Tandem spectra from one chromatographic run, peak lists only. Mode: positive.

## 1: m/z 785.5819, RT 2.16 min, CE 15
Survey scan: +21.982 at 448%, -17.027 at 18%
'125.000','8' '184.073','100' '185.077','8' '785.587','8'

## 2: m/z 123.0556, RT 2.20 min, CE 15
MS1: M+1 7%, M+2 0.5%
'103.050','10' '123.056','100'

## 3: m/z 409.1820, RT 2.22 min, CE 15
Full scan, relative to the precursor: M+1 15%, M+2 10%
'106.068','3' '151.091','2' '205.078','2' '207.055','2' '253.076','2' '271.203','2' '275.249','4' '327.808','2' '379.775','4' '409.183','100'

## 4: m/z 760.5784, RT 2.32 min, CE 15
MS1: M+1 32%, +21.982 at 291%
'125.000','8' '184.074','100' '185.077','11' '281.054','4' '282.052','4' '760.581','16'

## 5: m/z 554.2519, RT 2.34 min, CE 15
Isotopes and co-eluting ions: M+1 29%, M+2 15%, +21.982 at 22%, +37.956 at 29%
'184.074','19' '411.227','30' '429.233','23' '500.219','55' '502.213','22' '518.227','58' '536.237','100' '536.251','31' '537.250','32' '554.259','91'

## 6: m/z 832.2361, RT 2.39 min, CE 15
'125.001','5' '147.066','6' '184.073','100' '185.075','7' '221.084','9' '266.998','6' '281.050','15' '355.070','16' '356.072','4' '357.066','4'

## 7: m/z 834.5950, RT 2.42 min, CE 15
'184.074','100' '185.076','9' '221.085','6' '266.998','8' '281.051','12' '282.053','5' '283.050','6' '355.067','12' '356.065','7' '834.594','8'

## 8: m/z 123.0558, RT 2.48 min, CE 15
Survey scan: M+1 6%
'108.035','6' '123.057','100'

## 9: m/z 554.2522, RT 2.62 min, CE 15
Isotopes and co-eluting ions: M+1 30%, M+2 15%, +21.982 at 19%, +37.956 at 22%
'429.240','40' '500.217','41' '501.224','10' '502.216','7' '518.227','40' '519.236','9' '536.232','18' '536.246','25' '537.252','8' '554.250','100'

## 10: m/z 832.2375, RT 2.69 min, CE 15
'125.000','8' '184.074','100' '185.078','10' '207.034','9' '221.084','19' '266.996','9' '281.051','25' '341.018','10' '355.070','40' '356.068','15'

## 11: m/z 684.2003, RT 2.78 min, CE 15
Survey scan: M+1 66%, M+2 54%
'147.068','21' '207.033','38' '221.085','44' '266.999','38' '341.017','100' '342.016','27' '343.013','28' '355.068','41' '429.086','47' '430.091','21'

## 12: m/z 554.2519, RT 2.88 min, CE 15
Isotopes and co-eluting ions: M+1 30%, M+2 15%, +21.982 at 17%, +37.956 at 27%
'411.227','13' '412.232','7' '429.237','48' '500.214','21' '500.226','23' '518.230','53' '519.237','7' '536.239','39' '537.243','16' '554.250','100'

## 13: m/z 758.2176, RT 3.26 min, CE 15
'147.066','17' '184.074','100' '207.033','14' '221.084','17' '281.051','67' '282.051','17' '341.018','36' '342.019','10' '355.072','13' '415.037','12'

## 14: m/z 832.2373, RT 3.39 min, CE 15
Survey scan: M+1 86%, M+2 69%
'147.066','15' '184.074','34' '221.085','49' '266.999','40' '281.050','65' '326.963','13' '341.016','24' '355.068','100' '356.072','24' '503.102','11'

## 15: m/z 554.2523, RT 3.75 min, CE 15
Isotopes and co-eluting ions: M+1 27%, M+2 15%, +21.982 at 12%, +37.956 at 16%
'411.230','26' '429.242','31' '500.219','35' '518.224','22' '518.236','31' '519.232','9' '536.242','51' '537.244','10' '538.243','12' '554.250','100'

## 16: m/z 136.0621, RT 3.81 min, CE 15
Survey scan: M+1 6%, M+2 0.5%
'109.053','14' '119.016','12' '119.035','88' '136.062','100'

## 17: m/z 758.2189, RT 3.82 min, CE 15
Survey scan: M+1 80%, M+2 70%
'147.066','26' '184.074','54' '207.031','17' '221.084','26' '267.001','15' '281.051','100' '282.052','28' '341.016','53' '415.037','15' '429.087','22'

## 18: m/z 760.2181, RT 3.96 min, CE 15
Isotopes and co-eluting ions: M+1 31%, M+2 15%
'147.066','33' '184.075','39' '207.032','19' '221.084','24' '281.051','100' '282.051','57' '283.047','58' '341.018','38' '342.016','28' '760.220','21'

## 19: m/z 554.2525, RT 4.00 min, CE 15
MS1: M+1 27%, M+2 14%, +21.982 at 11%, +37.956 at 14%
'411.227','23' '429.239','42' '500.216','28' '500.227','21' '501.225','22' '518.231','59' '519.234','25' '536.242','62' '537.245','15' '554.251','100'

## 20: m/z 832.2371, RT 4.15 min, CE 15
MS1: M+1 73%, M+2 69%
'207.033','20' '221.084','48' '266.998','33' '281.051','74' '282.049','19' '341.016','30' '355.068','100' '356.070','26' '357.068','26' '832.235','20'

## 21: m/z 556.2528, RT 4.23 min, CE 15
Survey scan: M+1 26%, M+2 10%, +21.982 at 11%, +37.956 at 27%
'411.237','26' '413.228','26' '430.243','54' '431.242','34' '501.214','27' '501.230','20' '502.219','63' '520.230','93' '538.240','83' '556.250','100'

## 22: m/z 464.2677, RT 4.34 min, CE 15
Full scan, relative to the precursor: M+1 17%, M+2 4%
'126.023','92' '159.117','43' '171.116','42' '209.129','41' '213.164','40' '228.147','38' '320.245','43' '337.251','53' '338.256','100' '464.266','85'

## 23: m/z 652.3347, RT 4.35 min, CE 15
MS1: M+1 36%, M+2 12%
'126.022','7' '137.046','100' '227.145','6' '319.241','8' '337.251','30' '338.255','6' '462.267','59' '463.270','18' '464.269','6' '480.278','11'

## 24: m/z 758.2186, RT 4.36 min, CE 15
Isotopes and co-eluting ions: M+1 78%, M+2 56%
'147.066','25' '184.073','23' '207.033','17' '221.084','36' '266.999','16' '281.051','100' '282.050','23' '326.965','18' '341.018','62' '758.216','15'

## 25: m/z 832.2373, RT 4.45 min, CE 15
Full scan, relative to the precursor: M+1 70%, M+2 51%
'147.066','24' '221.084','53' '266.998','41' '281.050','68' '326.967','14' '341.017','25' '355.069','100' '356.070','36' '415.037','24' '832.228','21'

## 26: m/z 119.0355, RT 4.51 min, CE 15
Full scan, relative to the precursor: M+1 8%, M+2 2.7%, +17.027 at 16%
'119.041','100'

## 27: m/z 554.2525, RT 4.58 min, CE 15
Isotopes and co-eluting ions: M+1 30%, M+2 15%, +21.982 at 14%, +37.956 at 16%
'411.228','29' '429.240','52' '500.211','21' '500.223','37' '518.231','55' '519.236','19' '536.240','51' '537.247','21' '538.242','19' '554.249','100'

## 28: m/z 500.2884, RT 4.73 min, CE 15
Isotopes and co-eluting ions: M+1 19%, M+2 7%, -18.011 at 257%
'126.022','41' '128.018','37' '157.100','41' '185.132','41' '209.132','48' '210.135','56' '338.254','100' '463.267','81' '464.258','49' '464.275','58'

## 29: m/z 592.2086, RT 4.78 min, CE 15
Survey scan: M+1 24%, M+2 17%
'146.098','1' '184.071','1' '278.193','1' '310.312','1' '389.239','1' '445.183','1' '494.574','1' '554.240','1' '579.844','1' '592.208','100'

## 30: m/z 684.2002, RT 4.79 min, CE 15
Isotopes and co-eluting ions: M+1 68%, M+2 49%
'147.066','21' '207.032','30' '221.084','34' '267.000','34' '281.049','31' '341.016','100' '342.019','31' '355.068','45' '429.089','47' '430.090','21'

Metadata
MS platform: Waters SYNAPT G2-S
